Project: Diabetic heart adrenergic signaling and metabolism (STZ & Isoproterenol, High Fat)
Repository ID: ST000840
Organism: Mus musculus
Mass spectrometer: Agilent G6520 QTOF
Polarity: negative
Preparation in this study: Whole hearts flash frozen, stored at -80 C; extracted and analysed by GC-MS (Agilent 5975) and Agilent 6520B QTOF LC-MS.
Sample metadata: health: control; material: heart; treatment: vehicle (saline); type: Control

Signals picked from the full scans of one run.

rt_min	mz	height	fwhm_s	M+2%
8.18	330.952	1.2e3	20	-
8.18	146.017	9.1e2	7	-
8.20	211.068	1.0e3	8	-
8.20	915.552	8.0e2	18	-
8.21	328.949	2.1e3	16	-
8.21	761.507	1.9e3	42	-
8.21	475.941	1.3e3	13	-
8.21	284.257	8.7e2	21	-
8.21	637.186	8.6e2	54	-
8.23	599.479	1.6e3	36	-
8.23	870.542	1.4e3	49	-
8.23	807.964	1.4e3	38	-
8.23	711.954	1.3e3	11	-
8.23	789.509	1.3e3	19	-
8.23	465.104	8.0e2	10	-
8.25	421.210	2.5e3	92	-
8.25	580.950	1.5e3	15	-
8.25	433.959	1.4e3	17	-
8.25	836.980	1.0e3	12	-
8.25	889.531	8.2e2	22	-
8.26	408.133	1.8e3	31	-
8.26	418.987	1.5e3	16	-
8.26	895.554	1.3e3	24	-
8.28	564.977	3.8e3	17	33
8.28	598.477	3.0e3	31	-
8.28	907.556	2.6e3	28	-
8.28	184.088	9.6e2	13	-
8.30	180.025	3.4e3	13	-
8.30	815.000	2.4e3	17	37
8.30	558.970	2.2e3	17	28
8.30	410.114	2.0e3	22	-
8.30	937.980	1.1e3	34	-
8.30	236.084	1.1e3	11	-
8.30	915.556	9.6e2	22	-
8.30	933.566	8.0e2	39	-
8.31	419.980	2.2e3	20	-
8.31	390.156	1.8e3	16	-
8.31	236.080	1.3e3	13	-
8.31	929.541	1.2e3	31	-
8.31	830.971	8.6e2	16	-
